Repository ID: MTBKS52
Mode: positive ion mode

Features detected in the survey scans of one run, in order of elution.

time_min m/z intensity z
17.67 702.871 4.0e1 -
17.67 547.485 2.5e1 -
17.67 102.130 2.3e1 -
17.67 977.799 1.5e1 -
17.67 575.415 1.5e1 -
17.68 618.595 6.1e1 -
17.68 338.346 5.4e1 -
17.68 610.616 5.3e1 -
17.68 633.600 4.5e1 -
17.68 682.640 3.9e1 1
17.68 668.638 3.9e1 -
17.68 647.616 3.7e1 -
17.68 129.993 3.3e1 -
17.68 585.524 2.7e1 -
17.69 632.604 6.4e1 -
17.69 498.912 4.5e1 -
17.69 601.546 3.8e1 -
17.69 657.616 3.6e1 -
17.69 555.572 2.3e1 -
17.70 568.584 5.3e1 -
17.70 690.698 4.5e1 -
17.70 577.552 4.2e1 -
17.70 670.632 3.7e1 -
17.70 575.538 3.6e1 -
17.70 629.576 3.4e1 -
17.70 685.638 3.1e1 -
17.70 598.531 2.5e1 -
17.70 612.644 2.3e1 -
17.70 518.484 1.4e1 -
17.70 803.805 1.4e1 -
17.70 938.786 1.2e1 -
17.71 540.559 5.0e1 -
17.71 536.521 4.2e1 -
17.71 614.561 3.6e1 -
17.71 656.615 3.3e1 -
17.71 217.114 2.2e1 -
17.71 768.703 1.4e1 -
17.72 664.662 5.6e1 -
17.72 651.644 5.4e1 -
17.72 644.614 5.0e1 -
17.72 628.576 4.3e1 -
17.72 615.569 3.6e1 -
17.72 534.516 3.1e1 -
17.72 532.499 2.2e1 -
17.72 508.484 2.2e1 -
17.72 542.568 2.2e1 -
17.72 102.132 1.8e1 -
17.72 806.775 1.2e1 -
17.72 590.566 6.3e1 -
17.72 566.572 6.0e1 -
17.72 664.672 5.8e1 -
17.72 579.557 4.7e1 -
17.72 593.578 4.6e1 -
17.72 631.597 4.3e1 -
17.72 603.565 4.2e1 -
17.72 562.531 4.2e1 -
17.72 584.586 2.8e1 -
17.72 326.888 2.1e1 -
17.72 124.096 1.4e1 -
17.73 666.656 5.7e1 -
17.73 623.629 5.2e1 -
17.73 538.535 4.6e1 -
17.73 565.553 4.3e1 -
17.73 734.695 2.2e1 -
17.74 676.669 6.0e1 1
17.74 621.604 6.0e1 -
17.74 595.595 5.5e1 -
17.74 567.568 5.1e1 -
17.74 638.648 4.5e1 -
17.74 619.605 4.4e1 -
17.74 657.605 3.8e1 -
17.74 520.472 3.0e1 -
17.74 537.524 2.7e1 -
17.74 494.477 2.3e1 -
17.74 480.463 1.2e1 -
17.75 649.648 4.2e1 -
17.75 600.558 3.4e1 -
17.75 684.640 3.3e1 -
17.75 685.624 2.9e1 -
17.75 145.987 1.8e1 -
17.75 760.767 1.5e1 -
17.75 304.982 1.4e1 -
17.75 229.150 1.1e1 -
17.76 576.555 6.3e1 -
17.76 596.599 5.4e1 -
17.76 578.562 5.2e1 -
17.76 633.609 5.1e1 -
17.76 688.653 4.4e1 -
17.76 658.623 4.3e1 -
17.76 675.644 4.2e1 -
17.76 540.549 4.2e1 -
17.76 561.509 3.7e1 -
17.76 510.505 3.1e1 -
17.76 533.482 2.8e1 -
17.76 695.650 2.8e1 -
17.77 652.666 5.6e1 -
17.77 637.638 4.4e1 -
17.77 522.505 3.8e1 -
17.77 560.513 3.4e1 -
17.77 670.619 3.1e1 -
17.77 484.504 1.6e1 -
17.77 622.626 6.3e1 -
17.77 552.551 5.7e1 -
17.77 621.618 5.7e1 -
17.77 605.579 5.3e1 -
17.77 579.576 5.2e1 -
17.77 660.640 5.1e1 -
17.77 662.665 4.9e1 -
17.77 587.531 4.1e1 -
17.78 338.350 6.3e1 -
17.79 647.632 4.3e1 -
17.81 407.817 1.9e1 -
17.82 462.832 6.1e1 -
17.82 104.510 4.0e1 -
17.82 103.509 4.0e1 -
17.82 139.928 2.3e1 -
17.82 538.204 2.2e1 -
17.83 272.892 5.9e1 -
17.83 420.804 4.3e1 -
17.83 178.997 4.2e1 -
17.83 450.793 3.1e1 -
17.83 516.748 2.2e1 -
17.83 286.902 5.4e1 -
17.83 283.913 3.0e1 -
17.83 215.896 2.3e1 -
17.84 183.978 5.3e1 -
17.84 169.984 4.8e1 -
17.84 314.823 1.8e1 -
17.85 256.910 3.5e1 -
17.85 139.472 1.3e1 -
17.86 280.918 1.7e1 -
17.86 608.662 1.1e1 -
17.86 130.013 1.1e1 -
17.87 341.813 3.3e1 -
17.87 391.793 2.3e1 -
17.87 343.812 2.0e1 -
17.87 202.015 1.8e1 -
17.88 254.922 6.3e1 1
17.88 313.824 5.3e1 -
17.88 458.749 2.8e1 -
17.88 176.973 2.3e1 -
17.88 257.905 1.6e1 -
17.88 174.963 4.5e1 -
17.88 293.860 3.7e1 -
17.88 126.969 3.1e1 -
17.88 294.868 2.8e1 -
17.88 477.721 1.8e1 -
17.88 394.770 1.5e1 -
17.88 102.093 1.3e1 -
17.89 133.933 4.4e1 -
17.89 217.870 1.6e1 -
17.89 377.810 1.1e1 -
17.90 420.786 3.3e1 -
17.90 291.869 1.2e1 -
17.93 300.905 2.9e1 -
17.93 153.015 2.0e1 -
17.94 112.963 4.1e1 -
17.94 141.005 2.0e1 -
17.94 122.968 1.2e1 -
17.94 110.524 3.5e1 -
17.94 525.722 2.0e1 -
17.94 451.779 1.3e1 -
17.94 125.476 1.2e1 -
17.95 172.000 5.4e1 -
17.95 262.873 2.6e1 -
17.95 153.956 1.5e1 -
17.96 115.968 2.9e1 -
17.96 146.973 2.0e1 -
17.97 494.827 3.2e1 -
17.97 199.994 2.2e1 -
17.97 158.011 1.7e1 -
17.97 421.805 1.4e1 -
17.97 136.469 1.1e1 -
17.99 480.723 2.9e1 -
17.99 109.025 2.0e1 -
17.99 206.441 1.4e1 -
17.99 127.461 1.4e1 -
17.99 263.879 3.1e1 -
17.99 512.835 2.6e1 -
18.01 117.938 2.5e1 -
18.01 131.976 2.2e1 -
18.01 146.985 2.0e1 -
18.01 151.958 1.2e1 -
18.02 172.962 1.4e1 -
18.02 291.863 1.2e1 -
18.03 478.731 1.1e1 -
18.04 112.967 4.2e1 -
18.05 363.802 6.0e1 -
18.05 259.903 4.6e1 -
18.05 263.872 3.5e1 -
18.05 318.802 2.7e1 -
18.05 126.966 2.2e1 -
18.05 289.906 1.0e1 -
18.06 276.900 2.7e1 -
18.06 262.869 2.1e1 -
18.09 114.972 6.1e1 -
18.09 140.965 2.1e1 -
18.09 481.736 1.7e1 -
18.09 300.904 1.3e1 -
18.10 185.990 4.3e1 -
